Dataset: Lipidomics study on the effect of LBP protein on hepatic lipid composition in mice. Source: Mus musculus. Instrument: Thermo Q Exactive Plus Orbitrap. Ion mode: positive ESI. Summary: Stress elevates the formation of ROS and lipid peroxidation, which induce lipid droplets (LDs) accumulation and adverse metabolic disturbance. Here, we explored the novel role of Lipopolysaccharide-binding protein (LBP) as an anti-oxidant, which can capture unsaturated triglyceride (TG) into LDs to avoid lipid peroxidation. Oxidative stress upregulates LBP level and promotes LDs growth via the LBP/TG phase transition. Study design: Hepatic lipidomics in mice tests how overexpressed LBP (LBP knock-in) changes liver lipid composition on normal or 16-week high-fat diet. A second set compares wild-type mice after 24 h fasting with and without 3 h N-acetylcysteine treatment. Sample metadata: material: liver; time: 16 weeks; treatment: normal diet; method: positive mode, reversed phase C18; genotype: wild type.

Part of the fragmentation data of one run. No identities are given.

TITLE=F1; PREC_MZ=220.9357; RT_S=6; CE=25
mz, Height
90.9776, 100
//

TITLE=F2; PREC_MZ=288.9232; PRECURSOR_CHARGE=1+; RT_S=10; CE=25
mz, Height
90.9776, 100
220.9355, 55
//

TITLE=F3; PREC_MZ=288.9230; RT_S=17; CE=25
mz, Height
90.9776, 100
220.9354, 50
//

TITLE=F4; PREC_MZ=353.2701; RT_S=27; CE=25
mz, Height
81.0712, 49
90.9778, 41
95.0868, 52
109.1026, 54
229.8846, 32
233.2282, 39
251.2377, 27
261.2239, 41
279.2346, 47
353.2740, 100
//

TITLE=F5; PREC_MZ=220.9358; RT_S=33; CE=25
mz, Height
90.9775, 100
//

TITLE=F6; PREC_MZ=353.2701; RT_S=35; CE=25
mz, Height
81.0709, 34
90.9774, 37
95.0862, 37
109.1020, 45
121.1027, 38
135.1174, 36
149.1334, 33
229.8814, 32
279.2329, 45
353.2750, 100
//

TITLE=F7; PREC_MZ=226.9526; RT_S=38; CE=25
mz, Height
90.9776, 100
97.1020, 4
125.0973, 8
135.1173, 4
158.9650, 11
167.0708, 5
186.0587, 6
189.1124, 5
191.1072, 9
209.1174, 4
//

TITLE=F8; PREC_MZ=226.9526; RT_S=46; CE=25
mz, Height
84.9607, 4
90.9775, 100
125.0965, 8
158.9648, 13
167.0704, 6
186.0593, 7
191.1075, 10
//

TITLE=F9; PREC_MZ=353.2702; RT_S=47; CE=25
mz, Height
81.0709, 43
93.0706, 33
95.0863, 73
109.1018, 41
121.1018, 57
123.1172, 39
135.1175, 46
149.1338, 35
306.9087, 49
353.2684, 100
//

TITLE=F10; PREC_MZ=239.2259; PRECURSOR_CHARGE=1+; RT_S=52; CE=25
mz, Height
102.1286, 100
//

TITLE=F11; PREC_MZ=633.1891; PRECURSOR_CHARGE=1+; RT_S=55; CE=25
mz, Height
159.0285, 72
291.0710, 100
365.1067, 33
//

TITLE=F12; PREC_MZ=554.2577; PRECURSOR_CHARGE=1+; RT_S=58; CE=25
mz, Height
163.9786, 23
185.9608, 5
201.9350, 4
411.2310, 20
429.2420, 32
500.2253, 26
518.2364, 46
536.2466, 55
554.2561, 100
//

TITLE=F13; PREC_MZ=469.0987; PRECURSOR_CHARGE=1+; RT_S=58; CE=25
mz, Height
126.0228, 3
175.0024, 33
185.9616, 2
469.0989, 100
//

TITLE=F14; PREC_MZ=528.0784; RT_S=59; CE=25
mz, Height
185.9606, 100
201.9346, 5
//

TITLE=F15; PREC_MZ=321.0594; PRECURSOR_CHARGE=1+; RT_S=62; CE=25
mz, Height
96.9542, 3
103.1236, 5
112.8967, 5
119.9256, 23
153.9566, 4
219.1754, 34
280.0932, 4
303.2339, 5
321.0592, 100
//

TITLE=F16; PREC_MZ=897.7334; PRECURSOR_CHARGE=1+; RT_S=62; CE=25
mz, Height
112.8965, 8
144.8790, 4
201.9347, 15
430.8763, 4
476.9095, 3
592.2151, 6
897.7303, 100
//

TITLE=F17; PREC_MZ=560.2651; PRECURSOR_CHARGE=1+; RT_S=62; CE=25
mz, Height
140.0579, 1
140.0723, 1
201.9358, 1
227.0029, 1
463.2749, 1
560.2591, 100
//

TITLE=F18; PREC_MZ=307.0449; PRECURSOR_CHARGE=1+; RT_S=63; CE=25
mz, Height
175.0025, 66
307.0445, 100
//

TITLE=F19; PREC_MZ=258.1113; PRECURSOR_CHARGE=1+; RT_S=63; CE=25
mz, Height
104.1078, 100
125.0005, 4
184.0741, 6
258.1112, 39
//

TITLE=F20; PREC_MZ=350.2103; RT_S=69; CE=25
mz, Height
168.0341, 8
171.1210, 18
181.9622, 8
201.9347, 11
230.7470, 10
350.2125, 100
//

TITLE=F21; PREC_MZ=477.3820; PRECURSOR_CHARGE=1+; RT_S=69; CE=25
mz, Height
102.1286, 100
//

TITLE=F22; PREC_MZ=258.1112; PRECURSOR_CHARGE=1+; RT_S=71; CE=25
mz, Height
104.1078, 100
125.0005, 4
184.0741, 6
258.1113, 37
//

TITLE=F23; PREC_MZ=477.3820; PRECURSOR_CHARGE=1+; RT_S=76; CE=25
mz, Height
102.1286, 100
//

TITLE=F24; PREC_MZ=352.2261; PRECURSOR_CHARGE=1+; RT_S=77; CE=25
mz, Height
93.9771, 9
136.9413, 12
164.1082, 9
210.0559, 11
352.2239, 100
//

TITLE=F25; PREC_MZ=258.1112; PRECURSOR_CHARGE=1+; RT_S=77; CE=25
mz, Height
104.1078, 100
125.0006, 4
184.0741, 6
258.1115, 37
//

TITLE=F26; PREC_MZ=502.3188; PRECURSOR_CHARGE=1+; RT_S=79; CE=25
mz, Height
88.1130, 100
119.0865, 5
201.9350, 5
229.1442, 14
313.2743, 22
467.3795, 29
//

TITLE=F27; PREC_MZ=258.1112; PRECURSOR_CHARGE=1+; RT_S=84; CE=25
mz, Height
104.1078, 100
125.0006, 4
184.0742, 6
258.1118, 39
//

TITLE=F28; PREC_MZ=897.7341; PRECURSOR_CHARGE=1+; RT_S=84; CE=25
mz, Height
114.8931, 4
151.1893, 3
166.9511, 5
167.9913, 3
218.8728, 4
222.9890, 4
378.2110, 4
478.8653, 4
632.9309, 4
897.7317, 100
//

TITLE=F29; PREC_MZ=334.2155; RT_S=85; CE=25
mz, Height
86.9954, 9
110.9268, 11
119.8325, 12
215.2715, 10
334.2140, 100
//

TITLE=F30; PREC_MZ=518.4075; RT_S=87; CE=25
mz, Height
104.1079, 15
184.0742, 100
500.3154, 4
//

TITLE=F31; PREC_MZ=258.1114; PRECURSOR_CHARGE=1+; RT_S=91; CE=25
mz, Height
104.1079, 100
125.0007, 4
184.0741, 5
258.1122, 39
//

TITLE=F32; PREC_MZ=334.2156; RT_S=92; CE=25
mz, Height
97.4675, 4
98.2591, 4
108.8256, 4
229.6733, 7
251.0190, 5
334.2143, 100
//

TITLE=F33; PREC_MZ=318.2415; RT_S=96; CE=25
mz, Height
84.9399, 1
107.0900, 1
256.2646, 9
300.2928, 1
318.2410, 100
//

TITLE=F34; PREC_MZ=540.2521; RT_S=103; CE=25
mz, Height
104.1079, 18
146.9826, 5
179.9828, 35
230.0370, 5
343.1964, 11
479.1888, 100
481.2355, 12
497.2038, 48
520.2111, 5
540.2454, 36
//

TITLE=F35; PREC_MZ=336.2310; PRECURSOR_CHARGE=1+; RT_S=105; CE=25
mz, Height
110.9102, 16
141.9837, 19
311.0384, 18
336.2276, 100
//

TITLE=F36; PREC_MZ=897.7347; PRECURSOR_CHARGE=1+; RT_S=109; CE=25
mz, Height
91.0203, 6
104.1075, 25
158.9230, 6
335.7661, 8
495.1185, 7
668.1621, 7
897.7317, 100
//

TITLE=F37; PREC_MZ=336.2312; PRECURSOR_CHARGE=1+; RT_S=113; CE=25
mz, Height
110.9251, 100
187.2315, 81
201.7902, 85
314.3015, 86
//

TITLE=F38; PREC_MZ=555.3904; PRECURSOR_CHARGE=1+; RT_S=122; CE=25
mz, Height
104.1079, 56
155.0109, 8
184.0743, 60
227.1611, 5
227.1829, 8
313.2746, 12
478.3311, 16
496.2596, 4
496.3426, 100
497.3424, 5
//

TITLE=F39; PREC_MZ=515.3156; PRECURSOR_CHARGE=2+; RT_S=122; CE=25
mz, Height
86.0975, 6
104.1078, 100
313.2751, 7
478.3319, 17
485.7778, 15
515.3154, 57
926.5223, 10
//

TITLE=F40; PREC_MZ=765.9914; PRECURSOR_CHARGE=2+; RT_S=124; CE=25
mz, Height
86.0973, 8
104.1078, 100
184.0737, 4
226.7467, 8
313.2760, 4
459.2501, 76
518.3237, 97
1013.6481, 9
//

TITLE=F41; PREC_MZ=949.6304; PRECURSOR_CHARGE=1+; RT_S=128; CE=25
mz, Height
104.1078, 63
184.0741, 44
459.2488, 4
478.3313, 14
496.3416, 100
//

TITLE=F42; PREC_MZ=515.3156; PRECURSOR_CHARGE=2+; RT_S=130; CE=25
mz, Height
86.0971, 6
104.1079, 100
313.2738, 6
452.3788, 4
454.1835, 5
478.3289, 21
485.7759, 16
515.3135, 65
534.2895, 5
926.5101, 7
//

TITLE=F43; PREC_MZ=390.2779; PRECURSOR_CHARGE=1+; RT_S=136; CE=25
mz, Height
95.0868, 36
150.0605, 28
355.2883, 100
//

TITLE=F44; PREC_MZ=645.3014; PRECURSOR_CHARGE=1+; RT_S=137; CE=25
mz, Height
286.9911, 42
465.2368, 100
645.2997, 37
//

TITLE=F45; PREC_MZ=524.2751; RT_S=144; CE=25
mz, Height
104.1078, 25
105.1115, 8
167.9805, 20
184.0740, 34
185.0771, 10
186.0788, 9
463.2210, 100
463.2955, 5
481.2297, 7
524.2731, 75
//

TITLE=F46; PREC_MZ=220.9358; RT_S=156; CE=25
mz, Height
90.9776, 100
109.1019, 5
175.1127, 5
203.1073, 4
//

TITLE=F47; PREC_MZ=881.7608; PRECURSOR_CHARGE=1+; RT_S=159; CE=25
mz, Height
97.9706, 3
184.0754, 2
577.5231, 7
577.7867, 2
580.5386, 5
599.4981, 10
603.5370, 3
608.5651, 2
625.5190, 8
881.7571, 100
//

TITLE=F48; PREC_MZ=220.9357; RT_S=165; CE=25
mz, Height
90.9775, 100
203.1070, 4
//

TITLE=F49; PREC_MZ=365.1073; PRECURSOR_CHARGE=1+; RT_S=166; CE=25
mz, Height
90.9777, 2
145.9411, 3
203.0530, 5
337.2206, 3
365.1055, 100
//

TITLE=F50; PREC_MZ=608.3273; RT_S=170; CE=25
mz, Height
86.0972, 5
104.1078, 100
184.0741, 31
447.2202, 5
467.3746, 5
477.2296, 4
503.2442, 4
506.2944, 14
562.3208, 13
608.3188, 27
//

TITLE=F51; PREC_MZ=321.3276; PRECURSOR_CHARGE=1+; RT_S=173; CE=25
mz, Height
81.0709, 1
85.1022, 1
97.0586, 1
135.1183, 1
191.0773, 1
209.1135, 1
303.2348, 1
321.3275, 100
//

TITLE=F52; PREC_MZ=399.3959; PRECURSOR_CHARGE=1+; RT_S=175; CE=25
mz, Height
81.0706, 71
83.0863, 75
95.0864, 86
97.1021, 80
109.1022, 65
111.1178, 53
301.2929, 54
319.2990, 100
336.3276, 75
381.3166, 83
//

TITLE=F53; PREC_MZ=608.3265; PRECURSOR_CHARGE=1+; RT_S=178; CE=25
mz, Height
86.0974, 4
104.1078, 100
184.0741, 18
447.2205, 4
477.2295, 7
503.2447, 6
506.2932, 18
562.3199, 16
608.3215, 28
//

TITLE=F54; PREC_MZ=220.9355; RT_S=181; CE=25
mz, Height
90.9775, 100
175.1123, 5
203.1077, 6
203.1445, 4
//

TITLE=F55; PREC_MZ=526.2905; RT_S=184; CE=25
mz, Height
104.1078, 34
105.1113, 11
167.9803, 22
184.0741, 35
185.0775, 15
186.0787, 10
465.2370, 100
483.2491, 5
508.3685, 10
526.2894, 83
//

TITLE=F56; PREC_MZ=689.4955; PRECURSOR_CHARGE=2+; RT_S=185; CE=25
mz, Height
89.0609, 100
133.0862, 88
154.1960, 18
168.0255, 19
177.1118, 46
230.0180, 25
566.5532, 18
628.2556, 46
1228.6338, 20
1232.2495, 20
//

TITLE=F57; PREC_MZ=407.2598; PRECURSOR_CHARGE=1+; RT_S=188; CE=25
mz, Height
320.2281, 5
338.2375, 37
366.2328, 100
384.2422, 5
407.2587, 8
//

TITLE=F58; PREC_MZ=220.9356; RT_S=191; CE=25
mz, Height
90.9775, 100
//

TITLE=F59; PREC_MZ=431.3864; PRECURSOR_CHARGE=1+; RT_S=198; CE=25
mz, Height
81.0709, 100
95.0864, 94
107.0866, 54
109.1025, 51
163.1493, 75
173.1333, 90
175.1496, 50
228.1972, 83
294.8788, 80
372.1773, 62
//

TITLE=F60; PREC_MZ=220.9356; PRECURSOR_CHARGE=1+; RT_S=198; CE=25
mz, Height
90.9775, 100
//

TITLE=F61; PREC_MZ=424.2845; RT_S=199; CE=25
mz, Height
96.9933, 40
133.0864, 51
239.1496, 83
266.1513, 47
304.2610, 100
//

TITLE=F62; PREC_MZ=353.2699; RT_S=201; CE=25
mz, Height
81.0709, 97
95.0866, 100
107.0863, 53
109.1022, 64
121.1022, 55
123.1178, 67
135.1182, 46
169.1238, 49
183.1387, 69
279.2333, 46
//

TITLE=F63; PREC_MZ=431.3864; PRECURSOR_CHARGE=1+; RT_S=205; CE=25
mz, Height
81.0708, 75
90.9774, 49
95.0865, 96
107.0862, 57
163.1488, 60
164.9204, 52
173.1334, 79
178.1830, 53
228.1970, 95
294.8796, 100
//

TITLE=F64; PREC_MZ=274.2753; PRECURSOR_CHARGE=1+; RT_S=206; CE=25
mz, Height
113.0599, 2
167.8708, 1
193.1233, 3
211.1337, 3
221.1180, 3
227.2111, 2
239.1273, 5
256.2650, 1
257.1390, 2
274.2747, 100
//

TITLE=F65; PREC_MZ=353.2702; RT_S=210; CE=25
mz, Height
81.0708, 35
95.0867, 34
109.1022, 28
121.1020, 24
123.1180, 28
135.1182, 28
228.7879, 32
233.2276, 22
279.2335, 31
353.2743, 100
//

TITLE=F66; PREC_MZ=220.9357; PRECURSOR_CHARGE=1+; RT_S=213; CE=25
mz, Height
90.9776, 100
175.1124, 4
//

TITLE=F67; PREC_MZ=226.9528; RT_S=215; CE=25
mz, Height
81.0707, 5
84.9606, 6
90.9776, 100
107.0864, 5
125.0967, 8
158.9648, 13
186.0584, 7
189.1134, 6
191.1083, 9
210.1862, 28
//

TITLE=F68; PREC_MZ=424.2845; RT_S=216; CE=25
mz, Height
81.9256, 44
82.9460, 51
96.9936, 71
133.0865, 100
168.0335, 48
239.1504, 82
328.3573, 43
392.8494, 48
401.4564, 53
406.0130, 60
//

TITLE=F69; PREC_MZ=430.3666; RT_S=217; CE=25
mz, Height
79.9925, 55
87.0146, 46
97.0140, 56
159.0534, 52
230.0126, 100
230.0366, 55
244.8389, 48
//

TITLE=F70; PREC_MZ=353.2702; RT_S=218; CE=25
mz, Height
81.0708, 25
95.0866, 44
109.1020, 33
110.9339, 25
121.1022, 50
123.1179, 29
135.1180, 26
164.9203, 26
279.2331, 45
353.2751, 100
//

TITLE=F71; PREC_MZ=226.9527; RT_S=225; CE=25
mz, Height
90.9775, 100
125.0970, 7
158.9649, 11
167.0717, 4
184.9709, 5
186.0591, 7
189.1132, 6
191.1073, 9
209.1181, 5
210.1861, 13
//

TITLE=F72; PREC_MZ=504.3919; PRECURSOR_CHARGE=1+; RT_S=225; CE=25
mz, Height
88.8763, 25
110.9247, 23
149.8926, 20
175.0966, 26
176.9011, 25
213.1133, 45
231.1241, 46
313.2747, 86
461.2634, 95
469.3538, 100
//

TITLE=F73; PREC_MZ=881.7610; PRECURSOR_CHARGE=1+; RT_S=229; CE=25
mz, Height
97.9708, 4
316.6558, 2
577.5197, 7
579.5358, 4
580.5404, 7
599.4997, 10
603.5336, 2
608.5688, 3
625.5180, 6
881.7584, 100
//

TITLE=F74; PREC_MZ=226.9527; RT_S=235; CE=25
mz, Height
84.9606, 4
90.9776, 100
107.0866, 4
125.0973, 7
158.9646, 14
167.0715, 5
184.9709, 4
186.0592, 5
189.1133, 5
191.1070, 10
//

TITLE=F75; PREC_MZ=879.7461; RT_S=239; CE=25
mz, Height
89.0607, 5
133.0871, 5
577.5202, 7
578.5237, 6
579.5331, 8
597.4872, 6
605.5542, 6
606.5536, 5
623.5093, 6
879.7440, 100
//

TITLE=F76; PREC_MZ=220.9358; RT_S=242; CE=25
mz, Height
90.9775, 100
//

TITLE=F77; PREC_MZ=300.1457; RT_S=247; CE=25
mz, Height
89.0607, 5
110.9151, 2
133.0860, 3
168.0167, 3
169.9869, 7
234.9625, 5
247.1699, 3
265.1451, 2
265.1798, 4
300.1456, 100
//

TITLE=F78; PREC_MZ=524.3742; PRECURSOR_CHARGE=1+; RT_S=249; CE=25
mz, Height
104.1079, 76
144.8745, 5
184.0741, 100
506.3640, 15
524.3721, 53
//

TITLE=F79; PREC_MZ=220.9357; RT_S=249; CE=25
mz, Height
90.9776, 100
//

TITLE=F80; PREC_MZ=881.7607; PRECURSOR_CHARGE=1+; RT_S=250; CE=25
mz, Height
144.8904, 3
577.5242, 7
579.5405, 6
580.5436, 6
599.5047, 9
608.5768, 3
625.5145, 4
881.7585, 100
//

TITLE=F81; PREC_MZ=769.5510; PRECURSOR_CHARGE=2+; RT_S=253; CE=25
mz, Height
83.8234, 18
87.0444, 23
89.0608, 100
133.0863, 89
144.8741, 22
160.6674, 17
177.1136, 38
221.1391, 19
231.3258, 19
315.3821, 16
//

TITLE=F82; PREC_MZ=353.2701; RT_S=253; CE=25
mz, Height
81.0709, 48
90.9773, 34
95.0861, 72
109.1021, 58
121.1017, 48
123.1178, 33
135.1171, 35
233.2262, 34
279.2324, 58
353.2740, 100
//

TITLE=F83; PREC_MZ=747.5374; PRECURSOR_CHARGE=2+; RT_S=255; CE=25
mz, Height
78.6572, 13
85.1022, 12
87.0451, 16
89.0606, 100
117.0919, 11
133.0869, 71
177.1131, 30
221.1382, 22
301.5370, 13
489.0007, 13
//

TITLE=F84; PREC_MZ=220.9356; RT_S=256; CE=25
mz, Height
90.9775, 100
//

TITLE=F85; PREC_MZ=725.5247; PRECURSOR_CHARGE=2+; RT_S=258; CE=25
mz, Height
85.1020, 11
87.0449, 24
89.0606, 100
133.0867, 80
175.0954, 14
177.1130, 30
221.1392, 17
243.0300, 10
383.1874, 11
781.8107, 10
//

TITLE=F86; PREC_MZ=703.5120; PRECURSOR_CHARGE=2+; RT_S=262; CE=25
mz, Height
85.1020, 16
87.0450, 18
89.0607, 100
117.0920, 14
133.0864, 77
177.1130, 48
199.1269, 11
221.1395, 20
230.0249, 9
1271.6708, 8
//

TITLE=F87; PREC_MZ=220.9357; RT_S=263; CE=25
mz, Height
90.9776, 100
//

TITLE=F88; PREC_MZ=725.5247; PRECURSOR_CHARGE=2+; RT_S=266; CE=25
mz, Height
77.7436, 13
85.1023, 15
87.0450, 12
89.0606, 100
100.0659, 13
122.1827, 13
133.0869, 58
177.1132, 38
221.1377, 20
301.5536, 24
//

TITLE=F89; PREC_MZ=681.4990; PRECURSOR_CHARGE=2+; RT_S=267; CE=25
mz, Height
78.6579, 9
85.1022, 15
87.0450, 23
89.0606, 100
117.0920, 14
133.0866, 85
177.1129, 47
199.1271, 13
221.1387, 12
228.2696, 10
//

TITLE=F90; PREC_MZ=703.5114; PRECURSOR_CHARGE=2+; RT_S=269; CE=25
mz, Height
85.1020, 21
87.0449, 22
89.0605, 100
133.0866, 93
177.1126, 43
199.1254, 13
221.1387, 18
356.0703, 14
703.5052, 12
1038.5199, 10
//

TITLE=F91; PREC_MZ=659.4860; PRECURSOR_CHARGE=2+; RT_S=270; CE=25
mz, Height
85.1022, 9
87.0450, 20
89.0607, 100
133.0865, 75
155.1007, 7
177.1131, 38
199.1279, 7
221.1394, 22
341.3455, 7
766.7372, 9
//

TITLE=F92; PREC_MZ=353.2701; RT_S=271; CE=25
mz, Height
81.0708, 44
95.0865, 66
109.1020, 52
121.1023, 40
135.1174, 33
227.2178, 55
261.2221, 37
279.2335, 55
306.9091, 39
353.2740, 100
//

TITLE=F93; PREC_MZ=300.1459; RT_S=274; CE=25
mz, Height
89.0606, 4
95.0866, 2
97.1018, 2
133.0862, 4
169.9866, 4
234.9635, 4
265.2151, 2
268.1994, 2
283.1803, 3
300.1453, 100
//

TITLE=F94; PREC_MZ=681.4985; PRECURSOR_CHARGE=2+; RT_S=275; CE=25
mz, Height
83.2119, 10
87.0449, 20
89.0606, 100
133.0864, 71
168.0180, 10
177.1130, 30
199.1256, 17
228.2779, 22
278.6229, 9
608.3909, 10
//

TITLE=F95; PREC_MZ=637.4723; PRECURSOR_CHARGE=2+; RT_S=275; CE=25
mz, Height
85.1021, 13
87.0452, 15
89.0606, 100
117.0918, 16
130.0868, 9
133.0865, 88
177.1128, 51
199.1265, 11
221.1397, 18
283.1774, 10
//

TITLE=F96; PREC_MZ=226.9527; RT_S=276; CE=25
mz, Height
90.9776, 100
95.0863, 5
125.0968, 8
158.9649, 14
163.1124, 4
186.0593, 6
189.1131, 5
191.1073, 8
209.1184, 4
209.1555, 5
//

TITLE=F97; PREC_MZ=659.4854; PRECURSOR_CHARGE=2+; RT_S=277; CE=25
mz, Height
85.1023, 9
87.0451, 15
89.0605, 100
102.0688, 10
117.0920, 9
133.0867, 77
155.1002, 10
177.1133, 39
199.1273, 12
221.1401, 16
//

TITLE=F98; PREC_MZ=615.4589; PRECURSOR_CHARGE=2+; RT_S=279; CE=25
mz, Height
89.0604, 100
117.0915, 16
133.0865, 96
151.7199, 11
177.1124, 46
221.1386, 15
230.7304, 12
301.5405, 13
891.1651, 13
1049.0028, 11
//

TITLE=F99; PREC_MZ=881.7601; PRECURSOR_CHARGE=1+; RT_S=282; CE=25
mz, Height
97.9708, 4
229.9407, 3
577.5223, 5
579.5385, 2
580.5430, 7
599.5027, 8
603.5355, 4
607.5792, 3
625.5165, 4
881.7586, 100
//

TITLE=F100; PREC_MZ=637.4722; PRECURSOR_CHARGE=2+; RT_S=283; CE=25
mz, Height
89.0606, 100
117.0924, 17
133.0865, 88
155.1009, 15
177.1130, 49
221.1384, 21
280.0276, 14
382.1133, 14
476.2501, 15
1170.9021, 14
//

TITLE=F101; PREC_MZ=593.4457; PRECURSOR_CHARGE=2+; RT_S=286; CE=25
mz, Height
87.0452, 12
89.0606, 100
98.2585, 12
133.0864, 95
177.1128, 42
199.1263, 17
221.1399, 16
283.1747, 12
976.9510, 13
997.3098, 13
//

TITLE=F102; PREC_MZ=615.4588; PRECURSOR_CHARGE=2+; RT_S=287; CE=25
mz, Height
89.0607, 100
133.0868, 69
142.4887, 11
177.1133, 49
199.1260, 15
210.9374, 12
221.1398, 16
230.0210, 19
1148.8936, 12
//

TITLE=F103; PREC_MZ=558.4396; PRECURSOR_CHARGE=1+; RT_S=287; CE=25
mz, Height
110.9319, 2
256.2645, 34
436.0665, 2
461.3871, 2
499.7029, 2
558.4390, 100
//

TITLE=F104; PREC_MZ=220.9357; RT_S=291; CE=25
mz, Height
90.9776, 100
//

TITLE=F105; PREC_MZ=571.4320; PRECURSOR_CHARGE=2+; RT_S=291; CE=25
mz, Height
87.0449, 27
87.6541, 13
89.0606, 87
117.0914, 13
133.0868, 100
177.1135, 39
221.1406, 22
227.8136, 32
301.5336, 21
804.8976, 13
//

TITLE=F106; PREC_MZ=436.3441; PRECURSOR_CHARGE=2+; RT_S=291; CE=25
mz, Height
90.9776, 18
139.9184, 13
149.0241, 100
156.7390, 14
167.0349, 24
230.1277, 21
254.4915, 14
301.5570, 16
401.2169, 17
495.1537, 13
//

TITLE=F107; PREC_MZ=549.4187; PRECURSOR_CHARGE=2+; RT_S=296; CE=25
mz, Height
85.1019, 15
87.0447, 16
89.0605, 100
126.2032, 14
133.0863, 79
177.1135, 55
221.1391, 15
301.5603, 19
497.8559, 14
559.0073, 15
//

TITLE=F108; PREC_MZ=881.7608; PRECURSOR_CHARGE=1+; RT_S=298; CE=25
mz, Height
97.9708, 3
110.9379, 2
577.5221, 8
579.5341, 5
580.5452, 3
599.5043, 7
603.5394, 4
608.5653, 2
625.5194, 6
881.7590, 100
//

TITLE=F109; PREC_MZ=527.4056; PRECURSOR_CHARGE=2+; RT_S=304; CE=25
mz, Height
89.0608, 100
97.2801, 16
133.0867, 86
177.1132, 41
197.2139, 19
240.8131, 18
327.2032, 17
328.2065, 19
384.2379, 19
985.4525, 19
//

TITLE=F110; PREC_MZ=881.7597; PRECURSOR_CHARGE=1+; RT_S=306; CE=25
mz, Height
97.9705, 4
577.5236, 4
579.5424, 5
580.5416, 5
599.4988, 7
603.5336, 3
607.5656, 2
608.5728, 3
625.5161, 8
881.7586, 100
//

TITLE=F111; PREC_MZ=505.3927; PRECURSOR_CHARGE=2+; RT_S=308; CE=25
mz, Height
81.5764, 17
89.0605, 100
133.0866, 82
177.1125, 46
189.9615, 17
220.9354, 24
228.7143, 38
314.2778, 22
470.3570, 44
919.9227, 19
//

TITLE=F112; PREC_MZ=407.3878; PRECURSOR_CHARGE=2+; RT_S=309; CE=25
mz, Height
90.9776, 1
101.8436, 1
110.9221, 1
129.1182, 1
229.1642, 1
234.6918, 1
301.5382, 1
407.3873, 100
457.9525, 1
688.2705, 1
//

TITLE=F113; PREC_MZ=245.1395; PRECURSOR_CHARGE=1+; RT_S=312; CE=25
mz, Height
83.0868, 16
97.1020, 44
107.0865, 22
125.0969, 82
161.1337, 21
171.1028, 19
189.1131, 96
227.1290, 19
228.9557, 17
245.1382, 100
//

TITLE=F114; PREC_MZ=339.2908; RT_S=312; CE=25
mz, Height
81.0707, 37
95.0868, 33
109.1018, 36
121.1014, 38
123.1178, 17
135.1176, 32
279.2338, 55
303.2342, 19
310.9075, 19
339.2901, 100
//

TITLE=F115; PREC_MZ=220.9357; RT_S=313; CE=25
mz, Height
90.9776, 100
//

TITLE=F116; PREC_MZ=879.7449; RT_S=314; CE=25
mz, Height
577.5246, 4
578.5262, 5
579.5336, 6
580.5370, 5
597.4901, 5
601.5211, 3
605.5480, 4
606.5516, 4
623.5016, 5
879.7441, 100
//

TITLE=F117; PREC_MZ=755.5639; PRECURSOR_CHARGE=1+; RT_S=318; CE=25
mz, Height
126.0226, 71
227.1791, 10
229.7785, 12
240.0778, 10
337.2529, 40
355.2658, 20
462.1091, 11
462.2696, 53
480.2787, 100
643.8013, 10
//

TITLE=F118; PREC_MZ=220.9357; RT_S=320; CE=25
mz, Height
90.9775, 100
//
